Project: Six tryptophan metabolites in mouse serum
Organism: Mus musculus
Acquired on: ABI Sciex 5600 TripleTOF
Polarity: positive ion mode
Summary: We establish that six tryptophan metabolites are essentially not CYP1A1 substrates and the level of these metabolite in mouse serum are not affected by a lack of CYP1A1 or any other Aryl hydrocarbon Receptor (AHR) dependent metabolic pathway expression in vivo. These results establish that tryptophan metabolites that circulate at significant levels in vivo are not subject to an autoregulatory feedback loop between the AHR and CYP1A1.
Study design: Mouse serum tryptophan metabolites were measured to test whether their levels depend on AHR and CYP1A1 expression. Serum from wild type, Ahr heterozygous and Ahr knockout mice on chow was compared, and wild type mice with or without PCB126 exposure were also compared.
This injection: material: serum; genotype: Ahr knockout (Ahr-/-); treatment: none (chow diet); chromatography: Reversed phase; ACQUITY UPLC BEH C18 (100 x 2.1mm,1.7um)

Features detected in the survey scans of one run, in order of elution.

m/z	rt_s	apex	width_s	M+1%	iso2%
483.289	754	2.2e3	16	39	-
241.181	756	2.5e3	10	-	-
417.249	759	6.0e4	8	-	-
229.144	759	1.4e4	10	-	-
339.178	759	6.1e3	18	-	-
257.176	759	3.3e3	16	-	-
397.220	759	2.8e3	10	27	-
463.307	759	2.4e3	10	-	-
371.256	759	1.5e3	18	-	-
411.236	762	1.2e4	8	33	-
367.210	762	8.0e3	8	-	-
455.316	762	7.7e3	13	42	-
441.337	762	2.5e3	8	-	-
389.254	762	2.0e3	13	-	-
495.306	762	1.9e3	18	-	-
425.215	762	1.8e3	10	-	-
437.306	762	1.3e3	13	-	-
483.257	764	6.2e3	8	27	9
443.266	764	1.9e3	18	-	-
584.335	767	1.3e4	10	31	7
437.194	767	9.2e3	8	-	-
370.295	767	8.3e3	10	25	-
357.279	767	5.7e3	13	31	-
311.183	767	5.5e3	8	-	-
560.334	767	5.1e3	8	27	-
405.264	767	4.1e3	8	-	-
606.316	767	3.7e3	10	33	-
243.159	767	1.3e3	21	-	-
391.285	769	2.0e4	13	23	-
373.275	769	1.6e4	10	23	-
355.263	769	4.0e3	16	-	-
582.316	769	2.8e3	8	-	-
383.241	769	1.4e3	8	-	-
241.141	772	1.5e3	10	-	-
433.270	774	3.6e3	8	-	-
586.353	774	1.4e3	10	38	-
339.215	777	1.5e4	10	18	-
500.304	777	6.0e3	21	31	-
299.222	777	5.7e3	10	-	-
317.233	777	4.8e3	10	-	-
